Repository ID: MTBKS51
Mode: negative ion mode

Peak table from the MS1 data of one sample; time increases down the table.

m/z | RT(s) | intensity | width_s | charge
849.638 | 1036 | 3.1e1 | 9 | -
513.362 | 1036 | 1.9e1 | 5 | -
769.437 | 1036 | 1.9e1 | 3 | -
795.601 | 1036 | 6.4e1 | 24 | 1
818.561 | 1036 | 6.1e1 | 12 | -
994.724 | 1036 | 3.7e1 | 7 | -
1180.855 | 1036 | 3.3e1 | 3 | -
807.615 | 1036 | 3.2e1 | 3 | -
696.528 | 1036 | 2.6e1 | 12 | -
293.175 | 1036 | 2.3e1 | 3 | -
557.396 | 1036 | 1.8e1 | 5 | -
924.660 | 1037 | 3.8e1 | 5 | -
101.930 | 1037 | 3.5e1 | 7 | -
948.667 | 1037 | 2.7e1 | 6 | -
533.475 | 1037 | 1.4e1 | 3 | -
927.694 | 1037 | 4.8e1 | 9 | -
113.926 | 1037 | 4.7e1 | 30 | -
955.714 | 1037 | 3.0e1 | 8 | -
599.382 | 1037 | 2.9e1 | 4 | -
172.834 | 1037 | 2.1e1 | 4 | -
423.322 | 1037 | 2.0e1 | 8 | -
803.580 | 1038 | 4.1e1 | 3 | -
1023.744 | 1038 | 3.9e1 | 4 | -
199.854 | 1038 | 3.1e1 | 6 | -
765.616 | 1038 | 2.8e1 | 4 | -
1066.760 | 1038 | 1.9e1 | 5 | -
339.195 | 1038 | 1.7e1 | 4 | -
941.674 | 1038 | 5.4e1 | 18 | -
935.679 | 1038 | 4.4e1 | 7 | -
861.653 | 1038 | 3.8e1 | 4 | -
891.662 | 1038 | 3.1e1 | 4 | -
1006.722 | 1038 | 2.5e1 | 3 | -
933.674 | 1039 | 5.5e1 | 3 | -
875.645 | 1039 | 5.4e1 | 7 | -
773.603 | 1039 | 5.1e1 | 5 | -
928.683 | 1039 | 3.9e1 | 9 | -
843.636 | 1039 | 3.5e1 | 8 | -
981.707 | 1039 | 2.8e1 | 4 | -
199.803 | 1039 | 6.0e1 | 4 | -
745.572 | 1039 | 5.2e1 | 6 | -
1038.742 | 1039 | 1.9e1 | 3 | -
264.170 | 1039 | 1.4e1 | 4 | -
655.502 | 1040 | 6.9e1 | 16 | -
496.324 | 1040 | 3.9e1 | 5 | -
951.652 | 1040 | 2.6e1 | 5 | -
925.217 | 1040 | 2.4e1 | 5 | -
800.598 | 1040 | 2.1e1 | 3 | -
958.680 | 1040 | 2.8e1 | 8 | -
827.611 | 1040 | 2.7e1 | 7 | -
1083.758 | 1040 | 2.7e1 | 7 | -
839.632 | 1040 | 2.5e1 | 5 | -
921.656 | 1041 | 6.6e1 | 13 | 1
725.537 | 1041 | 5.4e1 | 3 | -
349.242 | 1041 | 5.1e1 | 8 | -
817.580 | 1041 | 4.7e1 | 4 | -
1037.747 | 1041 | 3.6e1 | 9 | -
713.178 | 1041 | 2.6e1 | 7 | -
293.176 | 1041 | 2.4e1 | 4 | -
1081.790 | 1041 | 1.8e1 | 6 | -
773.589 | 1041 | 5.2e1 | 8 | -
987.644 | 1041 | 4.1e1 | 4 | -
1019.729 | 1041 | 2.8e1 | 5 | -
174.829 | 1041 | 2.0e1 | 6 | -
1009.732 | 1042 | 5.1e1 | 15 | -
742.523 | 1042 | 4.9e1 | 9 | -
668.522 | 1042 | 2.9e1 | 6 | -
936.661 | 1042 | 2.6e1 | 3 | -
575.422 | 1042 | 2.1e1 | 4 | -
925.672 | 1042 | 4.3e1 | 3 | -
480.335 | 1042 | 4.2e1 | 5 | -
496.335 | 1042 | 2.4e1 | 4 | -
1047.743 | 1042 | 2.3e1 | 10 | -
927.670 | 1043 | 5.9e1 | 8 | -
667.512 | 1043 | 4.1e1 | 8 | -
953.644 | 1043 | 4.1e1 | 5 | -
995.734 | 1043 | 2.9e1 | 6 | -
746.598 | 1043 | 2.9e1 | 5 | -
898.660 | 1043 | 2.8e1 | 4 | -
763.580 | 1043 | 2.6e1 | 4 | -
1034.747 | 1043 | 2.0e1 | 6 | -
736.532 | 1043 | 1.9e1 | 3 | -
1008.736 | 1043 | 6.9e1 | 8 | -
643.457 | 1043 | 5.7e1 | 4 | -
1035.740 | 1043 | 5.7e1 | 4 | -
574.437 | 1043 | 5.1e1 | 3 | -
783.627 | 1043 | 4.9e1 | 3 | -
881.641 | 1043 | 4.1e1 | 7 | -
137.891 | 1043 | 3.0e1 | 9 | -
695.530 | 1044 | 5.3e1 | 8 | -
170.833 | 1044 | 3.9e1 | 15 | -
819.561 | 1044 | 3.8e1 | 6 | 1
199.855 | 1044 | 3.6e1 | 6 | -
948.662 | 1044 | 3.5e1 | 5 | -
726.527 | 1044 | 3.3e1 | 9 | -
800.585 | 1044 | 2.7e1 | 6 | -
925.664 | 1044 | 5.8e1 | 18 | -
686.509 | 1044 | 5.5e1 | 5 | -
927.684 | 1044 | 5.1e1 | 4 | 1
797.593 | 1044 | 4.9e1 | 10 | -
961.664 | 1044 | 4.1e1 | 7 | -
